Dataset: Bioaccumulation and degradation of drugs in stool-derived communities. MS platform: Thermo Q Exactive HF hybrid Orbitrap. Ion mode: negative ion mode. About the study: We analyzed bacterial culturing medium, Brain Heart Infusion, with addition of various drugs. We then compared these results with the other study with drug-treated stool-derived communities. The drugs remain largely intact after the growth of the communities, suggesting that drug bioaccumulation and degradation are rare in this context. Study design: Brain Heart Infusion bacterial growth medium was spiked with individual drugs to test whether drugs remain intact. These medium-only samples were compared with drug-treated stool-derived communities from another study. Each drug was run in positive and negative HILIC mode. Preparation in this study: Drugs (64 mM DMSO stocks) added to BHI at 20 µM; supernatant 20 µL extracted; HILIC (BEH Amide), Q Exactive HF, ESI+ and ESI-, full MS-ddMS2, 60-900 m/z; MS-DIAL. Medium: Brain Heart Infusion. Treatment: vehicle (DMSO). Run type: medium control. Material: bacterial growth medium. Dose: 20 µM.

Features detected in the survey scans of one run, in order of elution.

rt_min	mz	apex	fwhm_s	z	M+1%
0.54	292.119	2.0e5	4	-	-
0.54	97.065	1.8e5	3	-	-
0.54	182.045	1.8e5	2	-	-
0.54	322.177	1.7e5	6	-	-
0.54	302.140	1.6e5	5	-	-
0.54	242.103	1.6e5	8	-	-
0.54	99.044	1.5e5	3	-	-
0.54	341.208	1.4e5	2	-	-
0.54	114.092	1.3e5	5	-	-
0.54	267.010	1.3e5	11	-	-
0.55	238.108	1.1e6	6	1	13
0.55	224.093	4.2e5	6	-	-
0.55	329.234	3.2e5	3	-	-
0.55	188.897	2.5e5	3	-	-
0.55	297.145	2.3e5	4	-	-
0.55	216.088	2.0e5	5	-	-
0.55	164.986	2.0e5	6	-	-
0.55	143.071	1.9e5	11	-	-
0.55	466.160	1.7e5	2	-	-
0.55	123.056	1.7e5	2	-	-
0.55	188.986	1.7e5	7	-	-
0.55	271.999	1.6e5	3	-	-
0.55	319.166	1.4e5	11	-	-
0.55	266.016	1.4e5	3	-	-
0.55	203.129	1.3e5	3	-	-
0.55	352.188	1.3e5	7	-	-
0.55	202.928	1.2e5	3	-	-
0.55	203.073	1.2e5	2	-	-
0.56	126.019	7.4e5	2	-	-
0.56	355.128	2.8e5	3	-	-
0.56	299.198	1.8e5	3	-	-
0.56	396.251	1.7e5	3	-	-
0.56	139.006	1.6e5	4	-	-
0.56	369.144	1.3e5	2	-	-
0.56	242.013	6.5e5	3	-	-
0.56	330.135	5.5e5	2	-	-
0.56	309.146	2.8e5	4	-	-
0.56	241.156	2.1e5	7	-	-
0.56	244.975	1.5e5	2	-	-
0.56	109.040	1.3e5	6	-	-
0.56	385.160	1.3e5	6	-	-
0.57	95.024	8.6e5	4	-	-
0.57	285.182	7.6e5	3	-	-
0.57	173.081	6.6e5	4	-	-
0.57	182.009	6.1e5	5	-	-
0.57	250.109	4.4e5	3	-	-
0.57	421.187	3.2e5	3	-	-
0.57	71.013	3.0e5	5	-	-
0.57	309.125	1.8e5	5	-	-
0.57	437.291	1.8e5	3	-	-
0.57	219.052	1.8e5	6	-	-
0.57	252.948	1.6e5	5	-	-
0.57	329.172	1.4e5	8	-	-
0.57	274.109	1.4e5	3	-	-
0.57	167.931	1.3e5	3	-	-
0.58	228.124	7.3e5	5	-	-
0.58	153.030	6.8e5	2	-	-
0.58	167.034	6.7e5	3	-	-
0.58	216.980	6.2e5	4	-	-
0.58	275.140	3.4e5	5	-	-
0.58	185.042	3.4e5	4	-	-
0.58	317.172	2.4e5	5	-	-
0.58	258.098	1.5e5	4	-	-
0.58	249.007	1.5e5	2	-	-
0.58	264.981	1.3e5	3	-	-
0.59	197.045	6.0e5	7	-	-
0.59	205.073	4.1e5	4	-	-
0.59	174.059	3.2e5	7	-	-
0.59	273.088	3.0e5	6	-	-
0.59	128.071	2.4e5	7	-	-
0.59	257.984	2.1e5	4	-	-
0.59	143.051	2.0e5	4	-	-
0.59	184.043	1.7e5	5	-	-
0.59	289.156	1.5e5	8	-	-
0.59	275.038	1.5e5	3	-	-
0.59	189.113	1.3e5	2	-	-
0.59	209.082	1.3e5	8	-	-
0.59	206.951	1.2e5	3	-	-
0.59	172.990	1.2e5	5	-	-
0.59	61.987	9.7e5	2	-	-
0.59	271.167	8.3e5	6	1	14
0.59	159.066	5.1e5	4	-	-
0.59	274.093	2.5e5	5	-	-
0.59	199.978	2.3e5	4	-	-
0.59	147.044	1.9e5	5	-	-
0.59	278.104	1.8e5	8	-	-
0.59	197.022	1.5e5	3	-	-
0.59	305.151	1.5e5	5	-	-
0.59	71.049	1.4e5	3	-	-
0.60	255.129	1.3e6	3	-	-
0.60	229.033	8.0e5	3	-	-
0.60	279.108	3.3e5	3	-	-
0.60	333.028	3.0e5	2	-	-
0.60	244.029	2.8e5	3	-	-
0.60	250.942	2.7e5	2	-	-
0.60	199.072	2.6e5	2	-	-
0.60	202.072	2.0e5	12	-	-
0.60	123.019	1.8e5	3	-	-
0.60	301.090	1.4e5	2	-	-
0.60	289.974	1.4e5	3	-	-
0.60	245.007	1.4e5	2	-	-
0.60	170.870	1.4e5	4	-	-
0.60	341.111	1.3e5	6	-	-
0.60	291.106	1.3e5	3	-	-
0.61	260.970	1.3e6	3	-	-
0.61	142.032	1.1e6	4	-	-
0.61	220.098	7.2e5	4	1	21
0.61	257.114	6.7e5	6	1	13
0.61	323.098	5.7e5	2	-	-
0.61	228.034	4.8e5	7	-	-
0.61	230.082	4.7e5	7	-	-
0.61	249.153	3.4e5	4	-	-
0.61	301.974	3.3e5	2	-	-
0.61	377.018	3.1e5	2	-	-
0.61	207.051	3.0e5	4	-	-
0.61	198.077	3.0e5	7	-	-
0.61	358.166	2.7e5	6	-	-
0.61	108.045	2.4e5	4	-	-
0.61	264.019	2.3e5	10	-	-
0.61	212.038	2.2e5	5	-	-
0.61	175.097	1.8e5	5	-	-
0.61	224.056	1.5e5	6	-	-
0.61	124.991	1.5e5	5	-	-
0.61	295.130	1.4e5	8	-	-
0.61	217.072	1.3e5	6	-	-
0.61	63.961	1.3e5	3	-	-
0.61	186.023	1.2e6	4	1	8
0.61	257.151	1.1e6	6	1	16
0.61	78.985	5.3e5	3	-	-
0.61	303.156	3.7e5	5	-	-
0.61	295.086	3.2e5	3	-	-
0.61	339.156	2.3e5	6	-	-
0.61	451.293	2.2e5	6	-	-
0.61	245.096	2.0e5	5	-	-
0.61	216.124	1.5e5	9	-	-
0.61	421.162	1.5e5	3	-	-
0.61	278.140	1.4e5	8	-	-
0.61	220.061	1.2e5	6	-	-
0.62	202.965	6.5e5	3	-	-
0.62	206.997	3.5e5	3	-	-
0.62	171.027	3.4e5	3	-	-
0.62	185.962	2.9e5	2	-	-
0.62	262.109	2.5e5	7	-	-
0.62	127.000	2.4e5	5	-	-
0.62	241.029	2.1e5	5	-	-
0.62	331.178	1.7e5	8	-	-
0.62	334.151	1.5e5	3	-	-
0.62	227.104	1.2e5	9	-	-
0.63	305.115	9.5e5	6	1	17
0.63	180.981	4.8e5	8	-	-
0.63	283.166	2.2e5	6	-	-
0.63	180.030	1.9e5	10	-	-
0.63	345.203	1.9e5	3	-	-
0.63	236.831	1.6e5	3	-	-
0.63	371.144	1.5e5	6	-	-
0.63	303.138	1.5e5	4	-	-
0.64	240.085	2.1e5	4	-	-
0.64	139.039	1.7e5	7	-	-
0.64	293.097	1.7e5	7	-	-
0.64	140.071	1.3e5	14	-	-
0.64	125.024	3.4e5	5	-	-
0.64	349.137	2.5e5	3	-	-
0.64	318.028	2.2e5	4	-	-
0.64	445.194	1.5e5	3	-	-
0.64	286.141	1.4e5	6	-	-
0.65	139.051	8.4e5	4	-	-
0.65	144.045	7.1e5	4	-	-
0.65	334.162	4.1e5	4	-	-
0.65	235.093	3.1e5	3	-	-
0.65	178.965	3.0e5	3	-	-
0.65	257.076	1.9e5	3	-	-
0.65	286.091	1.7e5	4	-	-
0.65	208.856	1.5e5	7	-	-
0.65	143.864	1.5e5	7	-	-
0.66	320.146	1.2e6	3	1	15
0.66	366.152	3.0e5	7	-	-
0.66	352.009	2.8e5	3	-	-
0.66	141.867	2.5e5	8	-	-
0.66	404.105	1.8e5	7	-	-
0.66	95.934	1.3e5	5	-	-
0.66	172.137	1.3e5	3	-	-
0.67	131.034	1.1e6	3	-	-
0.67	145.050	8.6e5	3	1	10
0.67	263.850	4.1e5	4	-	-
0.67	122.893	3.2e5	5	-	-
0.67	292.896	2.7e5	5	-	-
0.67	103.919	2.7e5	2	-	-
0.67	191.855	2.6e5	7	-	-
0.67	265.847	1.6e5	3	-	-
0.67	334.126	1.5e5	5	-	-
0.67	112.971	1.3e5	7	-	-
0.67	129.975	1.3e5	6	-	-
0.68	207.918	6.5e5	5	-	-
0.68	306.131	3.7e5	6	-	-
0.68	255.822	2.6e5	8	-	-
0.68	141.055	1.7e5	4	-	-
0.68	167.931	1.4e5	6	-	-
0.68	315.099	1.4e5	12	-	-
0.68	364.173	1.4e5	5	-	-
0.68	290.869	8.3e5	4	-	-
